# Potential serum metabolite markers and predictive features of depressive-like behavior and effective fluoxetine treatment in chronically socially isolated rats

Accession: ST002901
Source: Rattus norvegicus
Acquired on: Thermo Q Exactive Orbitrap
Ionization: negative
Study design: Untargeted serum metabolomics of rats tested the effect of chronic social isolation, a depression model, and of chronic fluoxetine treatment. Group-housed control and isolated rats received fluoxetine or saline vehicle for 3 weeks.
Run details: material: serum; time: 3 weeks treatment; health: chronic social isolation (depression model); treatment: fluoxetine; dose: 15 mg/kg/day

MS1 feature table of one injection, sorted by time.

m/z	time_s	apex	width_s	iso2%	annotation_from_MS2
327.0722	271	1.3e6	17	2
212.0030	278	1.8e7	20	4
87.0094	278	2.3e6	66	-
89.0252	281	3.2e7	17	-
231.9924	281	1.9e6	20	3
89.0250	288	3.0e7	37	-
174.0416	294	1.1e6	23	-
254.9820	304	1.6e7	23	4	C6H7O9S-
105.0205	304	6.9e5	17	-
175.0257	308	2.7e6	117	-	C6H7O6-
187.0732	311	1.8e6	20	1	C7H11N2O4-
281.0546	311	1.5e6	17	30
245.0781	311	9.9e5	17	2
291.0834	311	7.1e5	20	-
308.0736	311	5.8e5	20	2
245.1144	314	7.4e5	20	-
185.0133	318	1.6e6	20	5
105.0205	321	1.0e6	30	-
87.0094	324	1.7e6	17	-
243.0625	331	9.1e6	17	1
279.0390	331	7.3e6	17	31
289.0679	331	4.0e6	17	2
306.0580	331	2.3e6	20	1
333.0941	331	1.1e6	17	-
89.0250	334	2.8e7	33	-
222.9924	334	1.9e6	17	4	C6H7O7S-
112.9870	334	6.2e5	34	-
239.9977	341	3.7e6	20	4
180.0345	341	2.0e6	20	4	C5H10NO4S-
90.0284	345	8.6e5	24	-
514.2842	348	2.4e6	17	3
326.1246	348	1.4e6	17	2
89.0250	355	3.0e7	24	-
105.0205	355	1.3e6	20	-
145.0782	358	7.7e5	13	-
217.0834	365	2.5e6	17	1
355.1359	365	1.2e6	20	2
585.2877	365	8.6e5	17	5
292.1404	368	4.6e6	20	2
175.0257	368	2.1e6	33	-	C6H7O6-
61.9883	368	1.9e6	20	-
172.0989	368	6.9e5	17	-
286.0027	371	5.8e5	13	-
91.0043	371	5.5e5	20	-
89.0252	375	2.7e7	13	-
105.0205	378	1.3e6	23	-
232.9765	378	1.2e6	13	4
349.1140	378	5.3e5	13	-
188.9871	385	1.5e6	13	-	C6H5O5S-
514.2847	392	8.9e6	13	3
149.0466	392	6.8e5	13	4
61.9883	395	3.7e6	33	-
417.1193	395	3.3e6	13	-
209.0674	398	3.3e7	13	1
199.0387	398	1.7e7	13	32
175.0257	398	3.9e6	13	-
87.0094	398	2.6e6	23	-
105.0205	398	2.4e6	26	1
226.0574	398	2.0e6	13	2
218.9973	398	1.8e6	13	-
253.0931	398	1.7e6	13	-
119.0363	398	1.0e6	20	-
112.9870	398	8.3e5	57	-
213.9766	398	8.2e5	13	-
163.0623	398	6.8e5	13	-
356.0988	398	6.0e5	13	-
89.0250	401	3.6e7	13	-
61.9882	401	5.4e6	20	-
91.0043	401	6.6e5	30	-
885.5508	415	3.4e6	14	14
140.9876	415	2.6e6	17	4
278.1244	415	8.1e5	14	-
514.2845	418	4.1e6	10	3
857.5192	418	1.3e6	17	20
87.0094	422	1.4e6	17	-
61.9884	422	9.9e5	24	-
742.5399	425	1.2e6	13	17
833.5193	425	1.1e6	17	19
240.0188	425	9.4e5	14	-
861.5505	425	6.2e5	17	15
87.0093	428	1.5e6	24	-
714.5089	428	7.7e5	13	24
310.0966	438	5.6e5	13	4
89.0250	442	3.8e7	37	-
112.9870	442	1.0e6	27	-
105.0205	442	8.7e5	43	-
92.0351	442	5.9e5	40	-
166.0188	448	6.6e6	13	4
171.0785	448	5.3e5	20	-
205.9790	451	2.0e6	16	-
457.2360	451	8.7e5	16	-
78.9186	451	7.1e5	13	-
87.0093	455	1.7e6	23	-
285.7076	455	7.2e5	10	-
149.9955	455	6.9e5	166	-
250.7389	455	6.5e5	20	-
287.7052	455	5.7e5	10	-
252.0549	458	1.1e6	13	-
331.6551	458	1.0e6	20	-
329.6573	458	9.6e5	20	-
230.9876	458	7.7e5	13	-
232.9856	458	6.9e5	13	-
433.2359	458	5.6e5	20	-	C21H39O7P [M-H]-
151.0622	458	5.2e5	13	-
80.9172	461	2.9e7	16	-
294.6885	461	4.6e6	20	99
375.6049	461	3.1e6	16	65
373.6069	461	2.1e6	16	-
298.6844	461	1.7e6	16	15
292.6906	461	1.5e6	16	-
371.6091	461	6.5e5	16	-
222.7653	461	6.2e5	23	-
78.9192	464	3.8e7	13	-
177.8704	464	3.7e6	13	-
160.8440	464	3.3e6	13	-
175.8724	464	1.8e6	10	-
179.8684	464	1.7e6	10	-
158.8461	464	1.7e6	17	-
162.8420	464	1.5e6	13	-
276.8201	464	1.3e6	10	-
274.8223	464	1.2e6	10	-
302.0067	464	5.8e5	13	-
389.6687	464	5.1e5	10	-
341.0878	468	6.9e5	13	-
89.0250	471	4.0e7	33	-
112.9870	471	9.9e5	30	-
197.0673	471	7.1e5	10	-
92.0351	471	6.4e5	33	-
151.0623	471	5.9e5	10	-
124.9927	474	1.7e7	13	4
152.0034	474	5.7e5	17	-
500.2785	478	5.5e6	13	-
619.2892	478	1.1e6	13	-
336.0727	478	9.0e5	13	-	C15H14NO8-
524.2780	478	8.8e5	13	-
480.3099	481	1.3e7	13	4
476.2785	481	5.4e6	10	-	LPE 18:2, C23H44NO7P [M-H]-
599.3204	481	4.4e6	13	6
478.2943	481	3.9e6	13	-
175.0256	481	1.1e6	20	-
89.0250	484	3.8e7	30	-
452.2787	484	1.1e7	13	3	LPE 16:0, C21H44NO7P [M-H]-
243.0624	484	5.4e6	10	-	C9H12N2O6 [M-H]-
256.0595	484	1.0e6	10	-
571.2889	484	1.0e6	13	-	LPI 16:0, C25H49O12P [M-H]-
61.9882	484	9.7e5	20	-
283.0782	484	9.6e5	10	-
285.0615	484	7.2e5	13	-
145.0154	484	6.6e5	40	-
153.0316	484	5.3e5	10	-
195.8115	488	5.8e5	13	-
854.5928	495	2.4e6	14	16	PC 38:4, C46H84NO8P [M+HCOO]-
852.5769	495	7.9e5	14	-
850.5616	495	6.7e5	14	-
826.5615	498	3.5e6	14	30
286.1045	498	1.2e6	10	-
830.5922	501	2.3e6	14	16	PC 36:2, C44H84NO8P [M+HCOO]-
164.0728	505	8.7e6	10	-
802.5617	505	5.5e6	13	21	PC 34:2, C42H80NO8P [M+HCOO]-
174.0997	505	1.2e6	10	-
155.0109	505	6.0e5	20	-
194.1041	508	6.2e6	13	-
344.1350	508	7.2e5	13	-
778.5610	508	6.7e5	16	11
818.5558	511	1.2e6	10	14
269.0878	511	1.2e6	13	-
215.0334	515	3.4e6	10	31
105.0205	515	1.9e6	26	-
119.0362	515	1.1e6	43	-
71.0139	515	5.8e5	16	-
157.0377	518	7.2e7	10	-
114.0322	518	7.1e6	10	-
130.0885	518	3.4e6	13	-
97.0053	518	1.9e6	10	-
87.0094	518	1.8e6	13	-
145.0154	518	1.1e6	13	-
158.0348	518	9.6e5	10	-
242.0521	518	7.5e5	33	-
135.0312	518	7.1e5	36	-
89.0251	521	3.9e7	20	-
61.9882	521	1.4e6	17	-
112.0530	521	1.0e6	13	-
272.0888	524	2.7e7	10	-	C10H14N3O6-
226.0838	524	1.3e7	13	-
91.0043	524	1.3e6	110	-
112.9870	524	1.0e6	60	-
316.1148	524	5.6e5	10	-
87.0093	528	1.7e6	13	-
857.6757	531	6.4e5	13	25	C48H94N2O8P-
167.0220	538	6.9e7	10	-
203.0835	538	4.7e7	13	-
224.0240	538	1.8e7	10	4
747.5664	538	6.9e6	13	12
256.0941	538	6.3e6	13	-	C10H14N3O5-
124.0086	538	3.8e6	10	-
116.0519	538	3.5e6	13	-
170.9979	538	3.3e6	10	3
139.0525	538	2.6e6	13	-
201.1252	538	2.2e6	13	-
516.2673	538	1.2e6	13	-
91.0043	538	1.2e6	13	-
745.5507	538	9.6e5	13	-	C39H77N2O6P [M+HCOO]-
612.3313	544	2.7e6	13	-
614.3474	544	1.3e6	13	-
528.3095	544	1.0e6	13	-
594.3778	544	1.0e6	10	-
568.3629	548	5.0e7	13	6	LPC 18:0, C26H54NO7P [M+HCOO]-
588.3315	548	3.0e7	13	6	LPC 20:4, C28H50NO7P [M+HCOO]-
566.3472	548	1.3e7	13	-	LPC 18:1, C26H52NO7P [M+HCOO]-
181.0727	548	3.9e6	10	-
508.3407	548	2.1e6	13	5	C25H51NO7P-
592.3622	548	1.2e6	13	-	LPC 20:2, C28H54NO7P [M+HCOO]-
227.0778	548	8.6e5	10	-
582.3781	548	7.8e5	10	-
506.3253	548	6.7e5	17	-
564.3314	551	3.2e7	13	-	LPC 18:2, C26H50NO7P [M+HCOO]-
554.3465	551	2.8e6	17	-
504.3096	551	1.5e6	17	-	C25H47NO7P-
540.3314	554	6.4e7	17	5	LPC 16:0, C24H50NO7P [M+HCOO]-
480.3096	554	5.5e6	17	4
538.3149	554	1.5e6	13	-
148.0450	554	1.4e6	13	-
584.3568	554	6.8e5	13	-
530.3023	558	2.4e7	13	29
554.3019	558	4.7e6	13	26
558.3334	558	1.9e6	20	36
526.3149	558	1.4e6	13	-
175.0256	558	9.3e5	20	-
528.2864	558	8.8e5	10	-
556.3180	558	8.3e5	20	25
217.0485	561	8.2e6	10	-
219.0457	561	2.6e6	10	-
516.2861	561	1.4e6	13	-
181.0726	561	1.3e6	10	-
90.0284	561	1.3e6	20	-
710.3664	561	6.7e5	13	39
512.2991	561	6.3e5	10	-
578.3017	561	6.1e5	23	27
255.8222	564	1.3e6	10	-
257.8193	564	1.1e6	10	-
278.0548	568	4.4e6	13	-
269.1255	568	1.2e6	13	-
101.0255	568	9.5e5	13	-
92.0351	568	8.3e5	109	-
215.0336	571	4.3e8	19	32
225.0620	571	4.4e7	13	2
179.0571	571	3.5e7	16	1
71.0139	571	4.7e6	13	-
113.0258	571	4.3e6	16	-
161.0466	571	4.0e6	16	-
119.0362	571	3.9e6	16	-
395.0960	571	3.5e6	13	31
143.0361	571	2.1e6	16	-
217.0194	571	1.1e6	19	-
269.0878	571	8.8e5	13	-
131.0362	571	8.7e5	16	-
217.0216	571	8.5e5	19	-
89.0250	574	4.6e7	36	-
215.0445	574	3.0e6	16	-
215.0475	574	7.2e5	26	-
215.0166	574	6.6e5	23	-
215.1186	574	5.2e5	19	-
87.0092	577	2.0e6	23	-
259.1296	577	1.4e6	16	-
215.0421	577	1.1e6	26	-
165.0348	577	9.2e5	13	-
146.0833	577	7.8e5	10	-
72.9431	577	6.0e5	10	-
160.8431	580	2.1e7	26	86
152.0494	580	1.8e6	10	-
158.8477	580	1.3e6	26	-
245.0435	580	1.3e6	13	-
92.9287	580	1.1e6	23	-
116.0730	580	9.2e5	19	-
132.8690	580	9.0e5	19	-
154.0465	580	7.8e5	10	-
94.9258	580	7.7e5	23	-
262.0134	580	6.2e5	13	-
525.0341	580	5.7e5	16	-
130.0885	580	5.4e5	26	-
75.0089	580	5.3e5	23	-
195.9769	584	2.3e6	13	-
140.9771	584	2.3e6	13	-
70.9461	584	2.2e6	13	-
142.9740	584	2.1e6	13	-
193.9797	584	1.7e6	13	-
72.9433	584	1.5e6	13	-
197.9739	584	1.1e6	13	-
89.9703	584	9.4e5	13	-
134.8959	584	9.1e5	19	-
80.9752	584	6.9e5	16	-
248.9797	584	6.4e5	13	-
192.0807	587	1.1e6	13	-
197.8087	590	2.4e7	13	49
195.8117	590	1.9e7	13	-
164.8370	590	6.7e6	26	11
201.8028	590	2.4e6	13	-
245.1143	590	1.2e6	13	-
193.8162	590	1.2e6	13	-
125.8744	590	7.2e5	13	-
134.8662	590	6.2e5	26	-
127.8715	590	5.6e5	13	-
71.0139	593	3.2e6	13	-
139.9858	593	1.9e6	10	-
255.8223	593	1.9e6	10	-
257.8194	593	1.9e6	10	-
175.0256	593	1.5e6	26	-
91.0043	593	1.4e6	13	-
149.9956	593	6.6e5	22	-
259.8159	593	5.1e5	10	-
112.9870	597	1.6e6	26	-
103.0411	597	5.8e5	78	-
188.0936	600	1.5e6	13	-
61.9882	600	1.2e6	16	-
180.0674	603	3.6e7	13	-
360.1302	603	2.8e7	13	3
162.0782	603	6.1e6	13	-
190.0946	603	4.1e6	13	-
370.1570	603	3.5e6	13	-
92.0352	603	9.4e5	19	-
225.0621	606	2.7e8	13	1
179.0570	606	1.9e8	13	1
89.0250	606	8.0e7	32	1
161.0465	606	2.2e7	13	1
113.0258	606	2.2e7	13	1
71.0139	606	2.1e7	13	-
119.0362	606	2.0e7	13	1
101.0254	606	1.4e7	13	1
143.0360	606	1.2e7	13	1
269.0877	606	5.7e6	13	2
87.0093	606	4.8e6	32	3
149.0465	606	4.5e6	19	-
131.0362	606	4.3e6	13	-
85.0300	606	2.5e6	13	-
359.1194	606	2.4e6	10	-
182.0467	606	1.5e6	10	-
405.1249	606	1.3e6	13	-
165.0412	606	1.1e6	16	-
125.0256	606	9.5e5	13	-
95.0146	606	9.3e5	13	-
342.1404	606	8.0e5	13	-
317.1140	606	6.8e5	13	-
242.0521	609	1.2e6	29	-
177.0413	609	8.0e5	39	-
223.0463	609	7.2e5	26	-
207.0515	612	1.5e6	39	-
61.9882	612	1.4e6	36	-
212.0240	612	8.7e5	13	-
112.9870	616	2.2e6	33	-
91.0043	616	1.6e6	32	-
133.0155	616	1.5e6	16	-
105.0205	616	1.3e6	19	-
114.0573	616	1.1e6	13	-
75.0090	616	8.9e5	52	-
147.0311	616	7.6e5	19	-	C5H7O5-
126.9372	616	7.5e5	61	-
162.8402	619	7.5e5	13	-
89.0251	622	4.1e7	23	-
87.0094	622	2.0e6	13	-
231.9319	622	1.1e6	26	-
103.0412	622	5.2e5	43	-
134.8960	629	1.3e6	13	-
135.0312	632	7.0e6	33	-
100.9347	632	2.0e6	13	-
243.9682	632	1.5e6	17	-
144.9246	632	1.3e6	13	-
115.9221	632	1.3e6	13	-
116.9299	632	1.2e6	17	-
99.9268	632	5.6e5	13	-
92.0352	635	8.9e5	43	-
206.1040	645	3.5e6	13	-
146.0834	645	8.7e5	13	-
457.9876	645	8.1e5	10	20
290.0648	645	7.6e5	10	-
541.9486	645	5.5e5	10	-
128.9609	649	9.2e7	13	8
89.0250	649	3.6e7	17	-
296.8823	649	1.3e7	13	20
380.8439	649	1.1e7	13	26
464.8050	649	7.0e6	13	34
212.9216	649	6.5e6	13	14
548.7663	649	5.2e6	13	43
632.7283	649	3.0e6	13	52
716.6898	649	1.9e6	13	62
800.6515	649	1.3e6	13	70
172.9865	649	1.0e6	17	7
91.0043	655	1.9e6	27	-
75.0090	662	5.9e5	17	-
249.0222	672	5.9e6	10	-
130.0520	672	3.6e6	13	-
125.0118	672	2.7e6	13	-
271.0039	672	1.0e6	13	-
125.0079	672	9.1e5	13	-
79.9576	672	8.5e5	13	-
124.0037	672	7.0e5	13	-
126.0127	672	7.0e5	13	-
191.9956	672	6.8e5	13	-
217.1197	675	1.7e6	10	-
133.0154	675	9.7e5	16	-
466.1232	675	9.7e5	10	-
